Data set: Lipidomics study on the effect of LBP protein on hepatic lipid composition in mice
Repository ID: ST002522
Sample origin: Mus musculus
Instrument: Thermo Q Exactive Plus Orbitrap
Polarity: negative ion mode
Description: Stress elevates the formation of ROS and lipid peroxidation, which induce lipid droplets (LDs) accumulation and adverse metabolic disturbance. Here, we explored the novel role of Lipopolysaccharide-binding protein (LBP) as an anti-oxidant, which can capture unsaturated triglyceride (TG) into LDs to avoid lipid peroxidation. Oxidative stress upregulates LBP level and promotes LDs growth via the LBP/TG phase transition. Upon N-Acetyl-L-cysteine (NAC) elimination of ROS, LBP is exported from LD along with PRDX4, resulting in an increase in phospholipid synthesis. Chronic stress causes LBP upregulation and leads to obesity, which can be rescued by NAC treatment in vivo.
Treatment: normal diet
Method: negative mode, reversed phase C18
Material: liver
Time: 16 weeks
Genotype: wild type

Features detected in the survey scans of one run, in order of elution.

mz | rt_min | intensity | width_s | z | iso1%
215.0641 | 11.36 | 6.1e4 | 26 | - | -
313.2000 | 11.36 | 4.8e4 | 149 | - | -
691.5330 | 11.36 | 4.7e4 | 21 | - | -
363.8738 | 11.36 | 4.4e4 | 19 | - | -
513.3758 | 11.36 | 3.8e4 | 11 | - | -
256.2344 | 11.36 | 3.7e4 | 25 | - | -
216.0174 | 11.36 | 3.7e4 | 27 | - | -
460.3275 | 11.36 | 3.6e4 | 77 | - | -
281.2101 | 11.36 | 3.4e4 | 32 | - | -
380.2691 | 11.38 | 4.3e4 | 33 | - | -
281.1739 | 11.38 | 3.8e4 | 155 | - | -
572.1749 | 11.38 | 3.2e4 | 14 | - | -
991.6297 | 11.41 | 1.3e5 | 7 | 1 | 54
1059.6172 | 11.41 | 8.7e4 | 6 | - | -
836.5364 | 11.41 | 7.1e4 | 6 | - | -
215.0305 | 11.41 | 5.7e4 | 36 | - | -
845.6266 | 11.41 | 4.3e4 | 6 | - | -
271.1534 | 11.41 | 3.5e4 | 66 | - | -
582.8053 | 11.43 | 3.9e4 | 19 | - | -
260.7700 | 11.43 | 3.5e4 | 55 | - | -
897.6277 | 11.46 | 1.5e5 | 8 | 1 | 55
965.6147 | 11.46 | 6.5e4 | 7 | - | -
724.8007 | 11.46 | 3.4e4 | 19 | - | -
253.1427 | 11.46 | 3.3e4 | 48 | - | -
511.8498 | 11.48 | 3.3e4 | 21 | - | -
588.6879 | 11.50 | 9.8e4 | 8 | - | -
380.7115 | 11.50 | 8.5e4 | 25 | - | -
482.8724 | 11.50 | 4.2e4 | 59 | - | -
587.6873 | 11.50 | 4.0e4 | 16 | - | -
712.8352 | 11.50 | 3.6e4 | 19 | - | -
662.8350 | 11.50 | 3.5e4 | 7 | - | -
447.9061 | 11.50 | 3.3e4 | 14 | - | -
885.6373 | 11.52 | 5.8e4 | 8 | - | -
796.5417 | 11.52 | 4.8e4 | 7 | - | -
384.8724 | 11.52 | 4.6e4 | 61 | - | -
506.8584 | 11.52 | 3.8e4 | 55 | - | -
776.5561 | 11.55 | 1.8e5 | 7 | 1 | 56
361.8873 | 11.55 | 3.3e4 | 11 | - | -
604.8065 | 11.55 | 3.2e4 | 16 | - | -
994.5937 | 11.57 | 1.6e5 | 8 | 1 | 63
718.5359 | 11.57 | 1.4e5 | 7 | 1 | 49
600.5099 | 11.57 | 1.3e5 | 7 | - | -
1062.5790 | 11.57 | 9.3e4 | 7 | 1 | 57
288.9345 | 11.57 | 8.1e4 | 107 | - | -
1130.5664 | 11.57 | 5.2e4 | 11 | - | -
627.5284 | 11.57 | 5.2e4 | 6 | - | -
676.7950 | 11.57 | 3.6e4 | 18 | - | -
438.8711 | 11.57 | 3.5e4 | 11 | - | -
610.5385 | 11.59 | 2.4e5 | 7 | - | -
594.8505 | 11.59 | 3.7e4 | 21 | - | -
293.2103 | 11.59 | 3.5e4 | 50 | - | -
576.8604 | 11.62 | 7.2e4 | 61 | - | -
752.5558 | 11.62 | 3.8e4 | 12 | - | -
802.5552 | 11.64 | 1.8e5 | 6 | 1 | 40
258.9140 | 11.64 | 1.8e5 | 243 | - | -
320.8841 | 11.64 | 1.4e5 | 179 | - | -
472.8308 | 11.64 | 1.0e5 | 6 | - | -
336.8565 | 11.64 | 1.0e5 | 4 | - | -
540.8179 | 11.64 | 9.0e4 | 6 | - | -
805.5758 | 11.64 | 7.6e4 | 7 | - | -
252.7759 | 11.64 | 7.0e4 | 22 | - | -
890.4798 | 11.64 | 6.4e4 | 5 | - | -
239.9476 | 11.64 | 6.1e4 | 14 | - | -
262.8047 | 11.64 | 5.9e4 | 12 | - | -
396.8898 | 11.64 | 5.5e4 | 52 | - | -
272.8334 | 11.64 | 4.9e4 | 28 | - | -
264.0286 | 11.64 | 3.8e4 | 10 | - | -
233.9285 | 11.64 | 3.4e4 | 14 | - | -
948.5133 | 11.66 | 1.9e5 | 7 | 1 | 52
1016.5008 | 11.66 | 1.2e5 | 8 | 1 | 51
802.5097 | 11.66 | 1.1e5 | 8 | - | -
874.5077 | 11.66 | 9.4e4 | 5 | - | -
820.5819 | 11.66 | 8.7e4 | 7 | 1 | 42
870.4965 | 11.66 | 8.0e4 | 5 | - | -
1084.4864 | 11.66 | 7.2e4 | 8 | - | -
942.4955 | 11.66 | 6.2e4 | 7 | - | -
930.5405 | 11.68 | 1.4e5 | 7 | - | -
1173.2848 | 11.68 | 1.1e5 | 5 | 1 | 108
223.0264 | 11.68 | 9.0e4 | 5 | - | -
239.0580 | 11.68 | 6.9e4 | 5 | - | -
939.6249 | 11.68 | 5.0e4 | 51 | - | -
534.8260 | 11.68 | 3.4e4 | 44 | - | -
998.5287 | 11.71 | 5.5e4 | 5 | - | -
800.6224 | 11.73 | 1.3e5 | 5 | - | -
778.5715 | 11.73 | 9.0e4 | 8 | 1 | 50
744.4758 | 11.73 | 6.6e4 | 8 | - | -
494.6143 | 11.73 | 4.2e4 | 47 | - | -
662.5702 | 11.73 | 3.3e4 | 5 | - | -
790.5932 | 11.73 | 3.3e4 | 7 | - | -
301.5399 | 11.75 | 1.1e5 | 10 | - | -
1618.8698 | 11.77 | 1.5e5 | 8 | 1 | 79
1686.8590 | 11.77 | 5.2e4 | 7 | 1 | 95
868.9068 | 11.77 | 3.9e4 | 6 | - | -
834.9123 | 11.80 | 5.7e4 | 6 | - | -
236.1035 | 11.80 | 4.0e4 | 11 | - | -
911.6429 | 11.82 | 1.7e5 | 7 | 1 | 44
884.6343 | 11.82 | 1.1e5 | 6 | - | -
875.6811 | 11.82 | 7.4e4 | 6 | 1 | 50
979.6311 | 11.82 | 7.1e4 | 7 | - | -
618.8473 | 11.84 | 5.1e4 | 57 | - | -
214.9485 | 11.84 | 4.2e4 | 25 | - | -
392.8534 | 11.84 | 3.3e4 | 44 | - | -
1279.8176 | 11.87 | 4.7e4 | 7 | - | -
536.8191 | 11.87 | 3.3e4 | 35 | - | -
468.8320 | 11.87 | 3.3e4 | 40 | - | -
885.6284 | 11.89 | 1.8e5 | 8 | 1 | 57
802.5720 | 11.89 | 1.5e5 | 6 | 1 | 45
846.6183 | 11.89 | 1.2e5 | 8 | 1 | 50
838.5541 | 11.89 | 1.0e5 | 8 | 1 | 40
953.6152 | 11.89 | 9.6e4 | 8 | - | -
1263.8231 | 11.89 | 7.0e4 | 6 | - | -
849.6654 | 11.89 | 5.8e4 | 7 | - | -
385.9363 | 11.89 | 5.6e4 | 33 | - | -
299.1843 | 11.89 | 3.8e4 | 125 | - | -
846.5597 | 11.91 | 5.3e4 | 6 | - | -
1021.6026 | 11.91 | 4.3e4 | 7 | - | -
352.9095 | 11.91 | 3.2e4 | 14 | - | -
589.8981 | 11.94 | 4.4e4 | 35 | - | -
299.2207 | 11.94 | 4.2e4 | 197 | - | -
914.5460 | 11.94 | 3.5e4 | 6 | - | -
582.8775 | 11.96 | 2.1e5 | 61 | - | -
566.8336 | 11.96 | 6.6e4 | 57 | - | -
792.6084 | 11.96 | 5.6e4 | 7 | - | -
656.8119 | 11.96 | 5.3e4 | 43 | - | -
537.8973 | 11.96 | 4.9e4 | 37 | - | -
526.8648 | 11.96 | 4.3e4 | 13 | - | -
370.8840 | 11.96 | 4.3e4 | 59 | - | -
312.8735 | 11.96 | 3.8e4 | 55 | - | -
770.7949 | 11.96 | 3.7e4 | 29 | - | -
470.8693 | 11.96 | 3.7e4 | 61 | - | -
796.7966 | 11.96 | 3.2e4 | 18 | - | -
650.8646 | 11.98 | 1.3e5 | 58 | - | -
458.8770 | 11.98 | 5.3e4 | 95 | - | -
254.7730 | 11.98 | 4.1e4 | 54 | - | -
215.0671 | 11.98 | 4.0e4 | 15 | - | -
770.4917 | 11.98 | 3.4e4 | 18 | - | -
609.5545 | 12.01 | 7.8e4 | 11 | - | -
694.4601 | 12.01 | 6.2e4 | 5 | - | -
786.8384 | 12.01 | 4.1e4 | 39 | - | -
392.8354 | 12.01 | 3.5e4 | 59 | - | -
572.8496 | 12.03 | 8.5e4 | 59 | - | -
568.8369 | 12.03 | 4.9e4 | 32 | - | -
364.8751 | 12.03 | 4.7e4 | 39 | - | -
574.8457 | 12.03 | 4.2e4 | 14 | - | -
430.8590 | 12.03 | 3.9e4 | 59 | - | -
350.1232 | 12.03 | 3.5e4 | 55 | - | -
730.8189 | 12.03 | 3.5e4 | 21 | - | -
454.8441 | 12.03 | 3.2e4 | 33 | - | -
538.8563 | 12.03 | 3.2e4 | 36 | - | -
1187.7450 | 12.05 | 7.7e4 | 12 | 1 | 53
498.9126 | 12.05 | 5.8e4 | 33 | - | -
644.8475 | 12.05 | 5.5e4 | 36 | - | -
728.8080 | 12.05 | 4.1e4 | 55 | - | -
827.3862 | 12.05 | 4.1e4 | 50 | - | -
412.8494 | 12.05 | 4.0e4 | 48 | - | -
712.8343 | 12.05 | 3.7e4 | 30 | - | -
599.5260 | 12.05 | 3.6e4 | 14 | - | -
682.8166 | 12.05 | 3.5e4 | 30 | - | -
380.8603 | 12.05 | 3.4e4 | 26 | - | -
425.8624 | 12.05 | 3.2e4 | 19 | - | -
804.5853 | 12.08 | 6.7e4 | 10 | - | -
782.8268 | 12.08 | 3.2e4 | 29 | - | -
588.6877 | 12.10 | 1.7e5 | 25 | - | -
456.8583 | 12.10 | 1.2e5 | 69 | - | -
586.6854 | 12.10 | 8.2e4 | 23 | - | -
1496.9117 | 12.10 | 7.5e4 | 6 | 1 | 72
780.5867 | 12.10 | 6.9e4 | 6 | - | -
492.6138 | 12.10 | 4.5e4 | 19 | - | -
447.9059 | 12.10 | 4.2e4 | 33 | - | -
1094.2947 | 12.10 | 3.7e4 | 19 | - | -
265.9488 | 12.10 | 3.6e4 | 57 | - | -
254.9150 | 12.12 | 1.6e5 | 262 | - | -
718.8514 | 12.12 | 7.9e4 | 33 | - | -
660.8202 | 12.12 | 6.1e4 | 62 | - | -
566.8999 | 12.12 | 5.6e4 | 37 | - | -
724.8015 | 12.12 | 3.8e4 | 26 | - | -
298.8852 | 12.12 | 3.3e4 | 58 | - | -
479.8655 | 12.12 | 3.2e4 | 21 | - | -
734.8252 | 12.15 | 5.8e4 | 58 | - | -
714.8396 | 12.15 | 5.5e4 | 52 | - | -
466.8389 | 12.15 | 5.1e4 | 58 | - | -
395.9057 | 12.15 | 3.8e4 | 61 | - | -
604.8064 | 12.15 | 3.7e4 | 24 | - | -
656.8815 | 12.17 | 1.6e5 | 33 | - | -
672.8555 | 12.17 | 5.9e4 | 36 | - | -
420.9032 | 12.17 | 5.1e4 | 91 | - | -
717.4759 | 12.17 | 4.6e4 | 7 | - | -
686.8340 | 12.17 | 4.3e4 | 57 | - | -
594.8397 | 12.17 | 4.1e4 | 39 | - | -
634.8869 | 12.17 | 4.1e4 | 16 | - | -
776.8118 | 12.17 | 3.5e4 | 52 | - | -
630.8080 | 12.17 | 3.2e4 | 21 | - | -
488.8902 | 12.19 | 5.9e4 | 59 | - | -
520.8331 | 12.19 | 5.8e4 | 93 | - | -
796.5817 | 12.19 | 4.7e4 | 7 | - | -
636.8234 | 12.19 | 3.8e4 | 47 | - | -
452.8611 | 12.19 | 3.6e4 | 39 | - | -
215.0304 | 12.19 | 3.4e4 | 25 | - | -
583.8814 | 12.19 | 3.2e4 | 29 | - | -
438.8710 | 12.19 | 3.2e4 | 36 | - | -
